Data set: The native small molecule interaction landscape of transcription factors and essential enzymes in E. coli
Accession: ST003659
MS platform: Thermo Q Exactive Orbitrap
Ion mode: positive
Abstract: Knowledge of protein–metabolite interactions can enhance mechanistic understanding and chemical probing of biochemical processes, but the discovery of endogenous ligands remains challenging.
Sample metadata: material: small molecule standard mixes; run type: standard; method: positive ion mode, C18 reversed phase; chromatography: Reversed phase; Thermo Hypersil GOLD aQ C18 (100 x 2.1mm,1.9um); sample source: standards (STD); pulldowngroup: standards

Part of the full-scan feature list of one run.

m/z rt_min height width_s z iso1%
159.092 1.74 2.0e5 5 - -
337.139 1.74 7.8e4 9 1 19
319.129 1.74 3.4e4 8 - -
158.084 1.74 3.0e4 4 - -
294.993 1.74 2.9e4 4 - -
381.801 1.80 2.6e4 27 - -
294.920 1.81 2.2e5 129 - -
360.019 1.81 1.4e5 5 - -
324.093 1.81 1.3e5 5 - -
362.017 1.81 6.2e4 5 - -
190.795 1.81 2.7e4 24 - -
361.050 1.83 2.8e5 5 1 16
375.039 1.83 1.1e5 5 - -
365.081 1.83 1.0e5 5 - -
319.011 1.83 8.8e4 5 - -
351.066 1.83 6.9e4 5 - -
489.928 1.83 6.1e4 4 - -
411.033 1.83 5.4e4 4 - -
373.001 1.83 5.3e4 4 - -
478.986 1.83 5.2e4 4 - -
389.016 1.83 4.7e4 4 - -
395.007 1.83 3.9e4 4 - -
390.015 1.83 3.6e4 4 - -
290.079 1.83 3.4e4 6 - -
394.035 1.85 2.6e5 5 1 19
333.055 1.85 2.3e5 9 - -
273.076 1.85 1.4e5 5 - -
289.071 1.85 1.2e5 5 - -
380.983 1.85 9.1e4 4 - -
393.049 1.85 8.8e4 5 - -
165.055 1.85 8.1e4 7 - -
376.024 1.85 8.0e4 6 - -
363.017 1.85 6.5e4 7 - -
379.061 1.85 5.8e4 4 - -
358.985 1.85 4.4e4 4 - -
432.015 1.85 3.8e4 4 - -
399.056 1.85 3.7e4 4 - -
313.068 1.85 3.4e4 4 - -
422.012 1.85 3.3e4 4 - -
408.050 1.85 3.3e4 4 - -
321.007 1.85 3.2e4 6 - -
238.964 1.89 1.7e5 5 - -
259.998 1.89 1.6e5 5 - -
288.983 1.89 1.5e5 5 - -
483.038 1.89 7.8e4 4 - -
259.039 1.89 7.6e4 4 - -
210.969 1.89 7.6e4 5 - -
274.014 1.89 7.6e4 5 - -
245.024 1.89 7.4e4 5 - -
259.012 1.89 3.9e4 4 - -
153.055 1.89 3.7e4 7 - -
190.963 1.89 3.4e4 9 - -
453.076 1.89 3.1e4 4 - -
364.881 1.89 3.0e4 4 - -
246.945 1.89 3.0e4 7 - -
359.922 1.89 3.0e4 5 - -
349.001 1.91 2.8e5 4 - -
241.029 1.91 2.6e5 5 - -
270.972 1.91 2.6e5 5 - -
213.007 1.91 2.2e5 5 - -
347.993 1.91 1.7e5 4 - -
319.039 1.91 1.7e5 4 - -
265.019 1.91 1.6e5 5 - -
256.974 1.91 1.6e5 5 - -
291.011 1.91 1.4e5 5 - -
283.998 1.91 1.4e5 5 - -
356.899 1.91 1.2e5 6 - -
309.022 1.91 1.1e5 5 - -
337.050 1.91 1.1e5 4 - -
233.040 1.91 1.0e5 4 - -
330.990 1.91 1.0e5 5 - -
259.022 1.91 9.7e4 5 - -
241.001 1.91 9.0e4 4 - -
269.983 1.91 8.2e4 4 - -
257.011 1.91 8.1e4 4 - -
316.954 1.91 7.5e4 5 - -
209.003 1.91 7.3e4 5 - -
301.991 1.91 7.2e4 6 - -
176.963 1.91 6.8e4 6 - -
199.018 1.91 6.7e4 5 - -
276.995 1.91 5.9e4 5 - -
270.990 1.91 5.9e4 4 - -
287.016 1.91 5.8e4 4 - -
362.008 1.91 5.7e4 4 - -
245.060 1.91 5.7e4 5 - -
228.935 1.91 5.7e4 5 - -
227.013 1.91 5.5e4 5 - -
330.970 1.91 5.4e4 4 - -
387.918 1.91 5.1e4 4 - -
373.939 1.91 4.8e4 4 - -
227.022 1.91 4.4e4 4 - -
376.920 1.91 4.4e4 5 - -
255.967 1.91 4.3e4 4 - -
343.977 1.91 3.5e4 5 - -
319.965 1.91 3.5e4 4 - -
386.946 1.91 3.3e4 5 - -
344.948 1.91 3.2e4 6 - -
377.889 1.91 3.0e4 6 - -
340.927 1.91 2.9e4 4 - -
369.907 1.91 2.7e4 5 - -
366.924 1.91 2.6e4 5 - -
224.985 1.92 2.5e5 6 1 8
213.034 1.92 2.5e5 5 - -
194.996 1.92 9.6e4 5 - -
206.974 1.92 6.4e4 5 - -
210.925 1.92 4.1e4 5 - -
212.969 1.92 3.5e4 4 - -
338.888 1.92 3.4e4 5 - -
284.894 1.94 5.9e4 10 - -
417.286 1.94 4.4e4 6 - -
219.949 1.94 3.9e4 6 - -
264.910 1.94 2.8e4 96 - -
267.134 1.94 2.8e4 7 - -
272.917 1.94 2.6e4 28 - -
381.228 1.96 2.6e5 4 1 30
162.091 1.96 2.4e5 6 - -
173.084 1.96 2.3e5 6 - -
189.102 1.96 1.5e5 6 - -
291.042 1.96 1.3e5 4 - -
385.233 1.96 1.1e5 5 - -
609.426 1.96 9.2e4 8 1 43
172.076 1.96 9.0e4 5 - -
246.862 1.96 7.6e4 7 - -
251.024 1.96 6.4e4 5 - -
379.212 1.96 4.8e4 4 - -
307.165 1.96 4.3e4 10 - -
199.943 1.96 4.2e4 6 - -
170.990 1.96 4.2e4 8 - -
192.115 1.96 4.2e4 5 - -
341.207 1.96 4.0e4 5 - -
281.014 1.96 3.9e4 5 - -
474.173 1.96 3.8e4 14 - -
151.035 1.96 3.2e4 9 - -
304.905 1.96 3.0e4 8 - -
371.228 1.96 2.6e4 50 - -
190.086 1.97 1.7e5 9 1 17
479.127 1.97 9.9e4 5 1 33
312.120 1.97 8.9e4 5 - -
242.069 1.97 5.8e4 3 - -
213.959 1.97 5.6e4 13 - -
160.075 1.97 4.4e4 7 - -
190.873 1.97 4.1e4 8 - -
254.844 1.97 3.7e4 9 - -
165.051 1.97 3.6e4 10 - -
513.219 1.97 3.2e4 7 - -
290.889 1.97 3.1e4 10 - -
246.902 1.97 2.7e4 69 - -
174.154 1.99 3.5e4 7 - -
203.989 1.99 2.8e4 9 - -
531.189 1.99 2.7e4 5 - -
161.084 2.01 8.6e4 9 - -
206.105 2.01 6.6e4 10 - -
215.118 2.02 8.1e4 5 - -
276.123 2.02 5.0e4 5 - -
288.123 2.02 4.5e4 5 1 30
349.156 2.02 4.3e4 5 - -
347.124 2.06 1.9e5 5 1 17
215.013 2.08 8.8e4 22 - -
247.144 2.08 4.7e4 4 - -
275.016 2.08 3.4e4 29 - -
243.008 2.10 9.2e4 23 - -
257.982 2.12 8.6e4 21 - -
332.136 2.12 5.7e4 6 - -
371.886 2.12 3.4e4 20 - -
435.812 2.12 2.7e4 121 - -
258.990 2.13 8.8e4 19 - -
263.003 2.13 2.6e4 20 - -
244.975 2.15 6.0e4 21 - -
271.962 2.15 4.5e4 20 - -
155.034 2.15 4.4e4 21 - -
237.087 2.15 3.6e4 4 - -
292.990 2.15 2.7e4 20 - -
248.103 2.17 2.6e5 5 - -
229.029 2.17 2.0e5 24 - -
240.980 2.17 1.5e5 22 1 9
226.964 2.17 8.3e4 22 - -
178.964 2.17 7.3e4 71 - -
310.996 2.17 5.9e4 4 - -
181.987 2.17 5.8e4 37 - -
295.094 2.17 4.6e4 9 - -
227.175 2.17 2.9e4 43 - -
211.071 2.19 2.9e5 5 - -
369.113 2.19 2.2e5 5 1 18
427.069 2.19 2.1e5 5 1 21
517.255 2.19 2.1e5 4 - -
383.128 2.19 1.7e5 5 - -
180.087 2.19 1.5e5 5 - -
233.024 2.19 1.5e5 4 - -
385.059 2.19 1.5e5 5 - -
251.034 2.19 1.2e5 5 - -
535.090 2.19 9.7e4 5 - -
395.119 2.19 9.6e4 4 1 27
182.118 2.19 9.6e4 4 - -
237.021 2.19 9.3e4 4 - -
526.994 2.19 8.9e4 5 - -
341.045 2.19 7.0e4 4 - -
431.064 2.19 6.7e4 4 - -
389.066 2.19 6.6e4 4 - -
426.072 2.19 6.4e4 4 - -
313.149 2.19 4.7e4 18 - -
291.031 2.19 4.5e4 4 - -
515.043 2.19 4.4e4 4 - -
525.985 2.19 4.3e4 4 - -
415.045 2.19 4.2e4 4 - -
178.979 2.19 3.9e4 4 - -
233.039 2.19 3.9e4 4 - -
185.096 2.19 3.8e4 4 - -
271.998 2.19 3.4e4 26 - -
311.071 2.19 2.9e4 4 - -
248.985 2.21 2.8e5 5 - -
333.152 2.21 2.5e5 6 1 20
283.998 2.21 2.4e5 5 - -
266.995 2.21 2.1e5 5 1 10
367.061 2.21 2.1e5 4 - -
255.018 2.21 1.9e5 5 - -
263.139 2.21 1.9e5 5 - -
298.985 2.21 1.6e5 5 - -
433.022 2.21 1.5e5 4 - -
468.072 2.21 1.4e5 5 - -
312.983 2.21 1.4e5 5 - -
262.964 2.21 1.3e5 5 - -
417.076 2.21 1.2e5 3 - -
326.009 2.21 1.2e5 5 - -
283.012 2.21 1.2e5 5 - -
307.029 2.21 1.1e5 5 - -
283.039 2.21 1.1e5 5 - -
396.014 2.21 9.9e4 4 - -
358.186 2.21 9.4e4 4 - -
415.011 2.21 9.1e4 4 - -
205.966 2.21 9.0e4 5 - -
223.018 2.21 9.0e4 5 - -
378.990 2.21 8.9e4 4 - -
398.910 2.21 8.9e4 5 - -
403.087 2.21 8.0e4 4 - -
377.045 2.21 8.0e4 5 - -
388.177 2.21 7.9e4 4 - -
351.032 2.21 7.8e4 5 - -
237.007 2.21 7.6e4 5 - -
531.144 2.21 7.4e4 4 - -
265.987 2.21 6.9e4 5 - -
231.102 2.21 6.7e4 4 - -
329.113 2.21 6.7e4 5 - -
248.948 2.21 6.6e4 5 - -
432.014 2.21 6.3e4 3 - -
388.996 2.21 5.8e4 5 - -
255.044 2.21 5.5e4 5 - -
333.022 2.21 5.4e4 5 - -
421.071 2.21 5.4e4 4 - -
278.024 2.21 5.4e4 4 - -
237.034 2.21 5.4e4 5 - -
173.060 2.21 5.3e4 4 - -
251.013 2.21 5.0e4 5 - -
358.964 2.21 4.9e4 5 - -
269.033 2.21 4.8e4 4 - -
232.974 2.21 4.8e4 6 - -
365.091 2.21 4.6e4 4 - -
302.008 2.21 4.6e4 5 - -
313.001 2.21 4.4e4 5 - -
372.202 2.21 4.2e4 4 - -
301.032 2.21 4.1e4 5 - -
287.070 2.21 3.9e4 5 - -
479.980 2.21 3.9e4 4 - -
342.155 2.21 3.7e4 4 - -
441.141 2.21 3.7e4 5 - -
251.971 2.21 3.6e4 5 - -
415.949 2.21 3.6e4 7 - -
288.956 2.21 3.5e4 5 - -
294.990 2.21 3.5e4 4 - -
311.993 2.21 3.4e4 4 - -
216.958 2.21 3.3e4 4 - -
206.974 2.21 3.2e4 5 - -
329.027 2.21 3.2e4 5 - -
256.996 2.21 3.1e4 7 - -
219.982 2.21 3.1e4 4 - -
406.892 2.21 2.9e4 12 - -
387.987 2.21 2.8e4 5 - -
298.014 2.23 2.1e5 5 - -
195.065 2.23 9.1e4 7 - -
195.088 2.23 7.9e4 4 - -
299.022 2.23 5.4e4 5 - -
286.967 2.23 4.5e4 22 - -
372.980 2.23 4.0e4 7 - -
180.042 2.23 3.5e4 7 - -
287.035 2.23 3.2e4 12 - -
223.976 2.23 3.1e4 4 - -
393.133 2.23 2.6e4 7 - -
218.996 2.23 2.6e4 8 - -
405.141 2.24 8.0e4 4 - -
327.202 2.28 4.9e4 187 - -
178.086 2.30 3.2e5 6 - -
160.076 2.30 1.1e5 6 - -
344.228 2.30 3.7e4 8 - -
299.114 2.30 3.3e4 4 - -
245.011 2.32 4.6e4 6 - -
296.970 2.32 4.1e4 6 - -
179.034 2.34 2.3e5 7 - -
301.023 2.35 2.9e5 4 - -
316.996 2.35 2.7e5 6 1 12
213.076 2.35 2.6e5 6 - -
301.050 2.35 2.4e5 4 - -
238.964 2.35 2.2e5 4 - -
330.994 2.35 2.2e5 4 - -
198.052 2.35 1.8e5 6 - -
273.028 2.35 1.8e5 4 - -
236.985 2.35 1.6e5 4 - -
325.040 2.35 1.6e5 6 - -
344.020 2.35 1.4e5 4 - -
351.033 2.35 1.3e5 4 - -
293.983 2.35 1.2e5 4 - -
369.043 2.35 1.2e5 6 - -
197.045 2.35 1.1e5 7 - -
302.009 2.35 1.1e5 6 - -
330.004 2.35 1.0e5 6 - -
349.004 2.35 9.8e4 4 - -
416.921 2.35 9.7e4 4 - -
283.013 2.35 9.3e4 4 - -
407.007 2.35 9.3e4 4 - -
221.042 2.35 9.3e4 4 - -
316.025 2.35 9.1e4 6 - -
319.043 2.35 8.0e4 6 - -
305.081 2.35 7.6e4 4 - -
433.022 2.35 7.5e4 4 - -
319.061 2.35 7.4e4 6 - -
305.045 2.35 7.1e4 4 - -
269.024 2.35 7.1e4 4 - -
306.967 2.35 6.8e4 6 - -
285.046 2.35 6.4e4 4 - -
429.929 2.35 5.9e4 4 - -
395.056 2.35 5.5e4 4 - -
287.044 2.35 5.4e4 4 - -
331.012 2.35 5.3e4 6 - -
317.033 2.35 5.2e4 6 - -
347.038 2.35 4.8e4 4 - -
277.050 2.35 4.8e4 4 - -
296.990 2.35 4.7e4 6 - -
278.979 2.35 4.6e4 4 - -
337.017 2.35 4.6e4 4 - -
358.035 2.35 4.2e4 6 - -
365.048 2.35 4.0e4 4 - -
362.012 2.35 3.8e4 4 - -
325.973 2.35 3.7e4 4 - -
409.008 2.35 3.6e4 4 - -
320.992 2.35 3.5e4 4 - -
331.078 2.35 3.5e4 3 - -
405.999 2.35 3.3e4 4 - -
245.129 2.37 2.7e5 4 1 15
269.982 2.37 2.2e5 7 - -
241.029 2.37 1.8e5 7 - -
237.007 2.37 1.5e5 6 - -
255.018 2.37 1.4e5 6 - -
387.017 2.37 9.8e4 4 - -
250.984 2.37 9.8e4 6 - -
256.975 2.37 8.3e4 7 - -
255.044 2.37 5.6e4 6 - -
211.977 2.37 4.2e4 6 - -
363.018 2.37 3.7e4 4 - -
341.011 2.39 1.5e5 4 - -
213.034 2.39 1.4e5 6 - -
265.988 2.39 1.4e5 6 - -
178.979 2.39 1.4e5 4 - -
284.988 2.39 1.3e5 6 - -
206.974 2.39 1.3e5 6 - -
242.951 2.39 1.2e5 4 - -
225.993 2.39 9.1e4 6 - -
261.024 2.39 8.4e4 4 - -
251.982 2.39 8.2e4 6 - -
181.044 2.39 7.8e4 3 - -
243.077 2.39 7.7e4 7 - -
239.040 2.39 7.2e4 4 - -
207.982 2.39 7.1e4 4 - -
291.011 2.39 6.9e4 4 - -
340.954 2.39 6.5e4 6 - -
251.972 2.39 6.4e4 4 - -
358.014 2.39 6.1e4 4 - -
331.040 2.39 6.1e4 4 - -
370.915 2.39 6.1e4 6 - -
361.001 2.39 5.9e4 4 - -
195.023 2.39 5.3e4 4 - -
273.037 2.39 5.1e4 4 - -
167.029 2.39 4.8e4 4 - -
270.991 2.39 4.5e4 7 - -
196.990 2.39 4.4e4 4 - -
209.012 2.39 4.4e4 4 - -
360.886 2.39 3.6e4 4 - -
194.974 2.39 3.6e4 4 - -
185.039 2.39 3.6e4 4 - -
257.011 2.39 3.5e4 6 - -
272.991 2.39 3.5e4 6 - -
369.907 2.39 3.4e4 6 - -
165.971 2.39 3.4e4 4 - -
190.795 2.39 3.3e4 39 - -
263.016 2.39 3.3e4 4 - -
241.065 2.39 2.8e4 4 - -
214.956 2.39 2.6e4 4 - -
464.178 2.41 5.6e4 4 - -
220.007 2.43 1.4e5 12 1 10
342.155 2.43 3.2e4 4 - -
340.260 2.46 1.4e5 8 1 25
171.102 2.46 1.3e5 17 1 11
371.228 2.46 5.6e4 7 - -
